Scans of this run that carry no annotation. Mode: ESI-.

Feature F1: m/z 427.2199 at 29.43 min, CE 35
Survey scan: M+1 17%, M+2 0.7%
127.939 36
225.149 2
243.062 9
280.164 4
298.293 33
365.402 16
383.340 13
409.245 100

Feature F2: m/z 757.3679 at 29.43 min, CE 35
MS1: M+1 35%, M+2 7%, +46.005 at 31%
583.400 3
601.425 3
609.349 6
739.386 100
740.421 2

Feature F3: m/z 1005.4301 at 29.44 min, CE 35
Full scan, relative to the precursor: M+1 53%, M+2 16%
622.458 4
687.450 3
702.326 6
720.516 2
743.430 4
761.457 3
816.427 20
834.489 19
858.497 17
876.507 16
969.408 5
987.413 100

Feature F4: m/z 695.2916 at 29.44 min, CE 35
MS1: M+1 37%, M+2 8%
633.318 4
650.497 5
651.419 2
659.447 3
676.504 10
677.363 100

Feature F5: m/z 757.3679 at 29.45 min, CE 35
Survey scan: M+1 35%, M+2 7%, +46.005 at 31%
583.491 2
584.389 2
601.344 2
602.462 2
609.219 5
610.397 5
714.509 2
739.428 85
740.406 100
741.333 3

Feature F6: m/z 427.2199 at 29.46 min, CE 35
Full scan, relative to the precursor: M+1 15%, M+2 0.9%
128.049 30
181.132 5
200.970 2
243.163 7
280.205 4
298.259 34
365.268 14
383.367 6
409.241 100

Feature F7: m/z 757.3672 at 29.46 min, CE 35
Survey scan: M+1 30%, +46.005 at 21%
583.408 3
601.381 2
609.494 4
739.391 100

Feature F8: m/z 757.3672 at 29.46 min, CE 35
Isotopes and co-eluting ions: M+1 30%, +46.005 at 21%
584.451 3
609.425 2
610.358 4
714.498 5
739.524 52
740.390 100
741.507 4

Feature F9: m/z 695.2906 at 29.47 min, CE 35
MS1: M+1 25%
633.374 3
650.320 3
659.411 3
676.654 9
677.333 100

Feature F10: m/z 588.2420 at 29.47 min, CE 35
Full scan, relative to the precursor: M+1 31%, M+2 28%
238.126 16
256.180 30
313.195 5
331.196 3
441.308 3
442.240 2
543.328 4
544.328 4
552.317 3
553.304 4
569.259 21
570.316 100
571.320 15

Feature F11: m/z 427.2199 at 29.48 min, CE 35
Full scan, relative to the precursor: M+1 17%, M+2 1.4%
127.990 32
183.048 2
243.231 6
280.211 4
298.216 39
365.359 15
383.380 9
409.262 100

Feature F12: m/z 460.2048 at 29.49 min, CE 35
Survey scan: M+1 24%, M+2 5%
281.129 4
331.284 3
415.290 2
442.283 100

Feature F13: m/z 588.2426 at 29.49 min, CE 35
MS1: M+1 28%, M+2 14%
238.091 19
256.145 38
313.320 7
331.268 3
441.211 3
442.312 2
543.374 3
544.444 5
552.344 6
553.367 2
569.563 34
570.332 100
571.368 13

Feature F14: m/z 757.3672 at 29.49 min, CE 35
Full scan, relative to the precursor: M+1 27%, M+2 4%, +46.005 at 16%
583.318 3
584.416 3
609.291 5
610.356 5
698.498 2
714.478 3
739.413 42
740.400 100
741.415 3

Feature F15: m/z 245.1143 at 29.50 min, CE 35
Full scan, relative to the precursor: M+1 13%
130.009 4
131.149 3
183.016 5
197.092 5
201.015 100
227.128 9

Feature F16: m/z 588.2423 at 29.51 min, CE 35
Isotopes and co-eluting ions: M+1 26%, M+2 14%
238.169 19
256.217 35
313.266 6
331.312 3
441.310 3
543.363 3
544.432 3
552.335 4
553.279 3
569.435 22
570.349 100
571.401 10

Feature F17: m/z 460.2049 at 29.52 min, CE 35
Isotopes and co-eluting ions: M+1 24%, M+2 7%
281.241 5
331.239 2
415.288 3
416.380 2
441.465 11
442.249 100

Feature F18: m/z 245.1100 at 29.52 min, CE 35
130.068 8
130.952 3
155.125 2
183.131 5
197.165 6
200.196 6
201.058 100
227.103 11

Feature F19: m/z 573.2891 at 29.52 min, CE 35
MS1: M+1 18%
444.441 3
511.359 5
528.321 5
529.470 7
537.208 3
542.433 4
554.598 17
555.371 100
556.303 4

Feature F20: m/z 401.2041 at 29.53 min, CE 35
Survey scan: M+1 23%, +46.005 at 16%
128.063 8
155.050 3
199.043 41
201.173 4
223.158 12
244.031 2
274.168 3
286.270 4
312.292 3
314.193 16
327.350 4
339.014 5
353.239 6
356.294 16
357.325 100
371.354 61
383.259 35

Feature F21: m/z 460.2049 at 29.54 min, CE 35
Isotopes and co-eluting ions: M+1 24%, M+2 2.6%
281.208 4
331.335 3
415.246 4
442.267 100

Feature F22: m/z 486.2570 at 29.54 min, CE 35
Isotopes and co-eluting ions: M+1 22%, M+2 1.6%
145.004 3
322.101 2
338.218 2
340.227 11
357.389 3
370.313 2
442.322 7
450.332 3
468.298 100

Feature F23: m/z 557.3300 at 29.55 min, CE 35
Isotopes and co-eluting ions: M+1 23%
195.211 2
238.152 12
256.025 3
315.257 3
369.309 100
372.065 2
409.291 15
410.281 6
426.301 21
427.332 15
428.405 11
495.431 3
512.415 2
513.375 5
520.257 4
521.336 3
538.359 42
539.355 61

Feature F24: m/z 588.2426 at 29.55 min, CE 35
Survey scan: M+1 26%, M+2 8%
238.098 19
239.181 2
256.113 35
257.185 5
313.267 6
331.258 4
441.304 2
442.227 3
544.375 3
552.181 3
553.283 5
570.318 100
571.294 44
572.372 2

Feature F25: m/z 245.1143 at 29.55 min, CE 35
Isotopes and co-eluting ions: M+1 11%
130.085 11
131.002 4
183.113 5
197.146 4
201.073 100
227.065 33

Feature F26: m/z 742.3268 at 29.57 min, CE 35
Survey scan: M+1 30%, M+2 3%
466.289 3
577.342 5
595.327 21
612.939 2
613.539 14
698.449 3
706.418 2
724.385 100

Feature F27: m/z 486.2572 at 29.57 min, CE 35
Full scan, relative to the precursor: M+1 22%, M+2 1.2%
145.014 3
340.290 11
442.289 5
450.280 4
468.319 100

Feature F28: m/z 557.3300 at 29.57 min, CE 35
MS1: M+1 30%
195.105 2
238.186 11
241.153 2
256.158 4
258.171 2
315.269 3
369.276 100
409.293 12
410.259 5
426.315 22
427.271 12
428.403 6
495.534 2
513.386 3
520.280 4
521.382 2
538.288 36
539.318 51

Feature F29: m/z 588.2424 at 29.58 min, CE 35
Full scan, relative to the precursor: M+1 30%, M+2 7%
238.101 17
239.141 3
256.093 37
257.106 5
313.215 6
331.263 3
442.240 5
544.295 4
545.343 2
552.358 3
553.300 4
570.323 100
571.308 54
572.345 3

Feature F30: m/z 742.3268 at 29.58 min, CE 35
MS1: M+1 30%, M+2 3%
578.393 3
595.357 8
596.333 15
613.491 6
614.480 12
699.547 5
707.430 5
724.524 31
725.420 100

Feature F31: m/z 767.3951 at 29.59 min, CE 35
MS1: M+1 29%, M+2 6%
215.161 2
308.312 3
422.262 3
423.435 32
450.446 10
489.489 13
490.436 6
505.452 8
533.352 42
538.411 2
551.469 31
558.552 5
590.471 8
602.366 8
662.223 3
680.420 66
705.519 54
719.493 9
722.592 3
723.478 3
732.363 4
737.434 16
749.355 100

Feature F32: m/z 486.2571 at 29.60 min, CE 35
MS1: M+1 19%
145.048 3
322.052 3
340.283 10
442.391 3
450.297 4
468.278 100

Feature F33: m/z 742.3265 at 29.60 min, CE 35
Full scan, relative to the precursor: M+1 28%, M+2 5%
466.328 3
577.374 4
595.313 23
613.362 17
698.461 3
706.385 3
724.378 100

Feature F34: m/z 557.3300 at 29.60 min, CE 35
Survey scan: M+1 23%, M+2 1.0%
195.155 3
238.151 12
256.171 5
315.227 3
369.294 100
409.304 13
410.258 5
426.310 24
427.326 15
428.428 7
495.473 2
513.435 4
520.233 6
521.355 3
538.337 42
539.352 49

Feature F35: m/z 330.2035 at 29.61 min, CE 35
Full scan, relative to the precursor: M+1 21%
229.222 7
286.183 100
300.290 9
312.218 8

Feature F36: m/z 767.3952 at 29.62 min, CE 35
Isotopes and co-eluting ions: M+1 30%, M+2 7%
422.349 3
423.460 25
450.362 8
489.414 12
490.420 6
505.465 9
533.388 30
551.446 27
558.325 4
590.391 7
602.410 9
662.323 2
680.515 51
705.549 43
719.491 8
723.469 4
732.383 2
737.437 10
748.427 3
749.401 100
750.283 3

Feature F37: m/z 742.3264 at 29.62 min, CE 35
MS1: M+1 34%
466.341 3
577.339 3
595.339 22
613.461 17
698.417 4
706.345 3
724.397 100

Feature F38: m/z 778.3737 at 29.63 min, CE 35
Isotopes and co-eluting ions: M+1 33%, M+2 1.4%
408.467 2
585.441 20
628.389 4
629.369 12
647.477 11
660.394 4
662.497 3
673.386 8
690.392 7
691.495 16
704.440 16
716.406 5
734.355 100
748.350 19
760.325 20

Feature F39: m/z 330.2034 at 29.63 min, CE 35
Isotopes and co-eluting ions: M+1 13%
229.255 7
286.205 100
300.203 7
312.195 10

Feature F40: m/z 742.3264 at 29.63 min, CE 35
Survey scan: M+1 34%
448.727 2
466.227 3
578.436 6
595.328 10
596.402 18
613.434 10
614.498 12
698.431 9
699.492 7
706.334 3
707.453 5
724.375 31
725.374 100
726.384 4

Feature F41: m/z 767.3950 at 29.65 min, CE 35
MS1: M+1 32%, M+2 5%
422.411 3
423.450 22
450.422 11
489.435 14
490.490 5
505.462 9
533.377 30
551.472 22
558.389 4
590.343 8
602.428 11
652.361 4
680.446 52
705.507 59
719.422 9
723.477 3
732.412 2
737.486 12
749.336 100
750.360 4

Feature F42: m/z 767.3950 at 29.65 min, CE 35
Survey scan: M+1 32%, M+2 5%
423.264 33
424.472 14
450.332 11
451.200 4
489.380 13
490.357 13
491.506 4
505.348 10
506.464 4
533.330 38
534.420 21
551.428 29
552.347 15
590.359 7
602.319 15
603.317 8
680.468 59
681.542 39
705.597 49
706.636 40
719.422 10
720.414 9
724.573 4
737.517 13
738.586 9
749.394 99
750.371 100
751.240 5

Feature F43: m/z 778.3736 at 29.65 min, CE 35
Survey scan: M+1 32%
585.437 20
628.540 4
629.376 13
646.520 2
647.440 11
660.477 5
662.616 2
673.364 6
690.433 12
691.479 14
704.444 15
716.516 3
734.404 100
748.465 22
759.714 2
760.469 19

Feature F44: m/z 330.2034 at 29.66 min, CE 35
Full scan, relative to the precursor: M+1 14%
229.223 7
286.180 100
300.220 7
312.180 9

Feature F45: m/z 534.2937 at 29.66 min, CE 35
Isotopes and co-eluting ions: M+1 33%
277.234 9
405.290 100
490.415 4
504.449 3
515.279 21
516.230 19

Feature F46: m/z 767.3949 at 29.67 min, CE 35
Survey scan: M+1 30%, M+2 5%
423.356 18
424.431 12
450.399 4
451.354 5
489.371 12
490.535 10
505.371 6
506.423 6
533.308 23
534.322 22
551.453 24
552.483 17
590.428 5
591.422 4
602.380 8
603.423 6
680.499 31
681.434 40
705.462 27
706.479 42
719.513 4
720.578 7
723.307 4
724.547 5
737.369 8
738.583 11
749.414 65
750.403 100

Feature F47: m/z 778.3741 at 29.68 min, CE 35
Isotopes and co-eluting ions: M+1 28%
585.407 21
628.501 5
629.489 11
647.392 10
660.576 2
662.506 2
673.415 5
690.385 10
691.501 16
704.512 18
716.458 5
734.351 100
748.497 17
760.385 20

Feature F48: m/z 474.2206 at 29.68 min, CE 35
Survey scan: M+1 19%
283.207 2
288.260 3
301.211 10
345.205 100
429.316 6
430.382 7
455.229 2
456.276 9

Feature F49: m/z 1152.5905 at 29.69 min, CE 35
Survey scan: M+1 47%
384.249 2
1090.603 7
1108.487 3
1134.527 100

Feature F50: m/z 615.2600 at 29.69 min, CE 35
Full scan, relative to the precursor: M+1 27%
210.008 3
225.165 8
324.229 22
325.229 3
342.170 36
422.203 15
440.255 4
486.479 3
553.393 3
570.312 6
571.457 10
584.477 4
596.583 31
597.348 100
605.583 3

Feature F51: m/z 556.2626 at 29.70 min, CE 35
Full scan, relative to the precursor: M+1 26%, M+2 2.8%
257.103 3
298.241 4
409.257 29
427.356 39
441.461 2
476.331 2
494.348 2
511.390 3
512.392 4
520.221 12
538.273 100

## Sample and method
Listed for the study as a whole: food metagenome, blank sample
Mass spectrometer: LTQ-FT (Thermo Fisher Scientific)
This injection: food: Natto; organism: food metagenome
Study: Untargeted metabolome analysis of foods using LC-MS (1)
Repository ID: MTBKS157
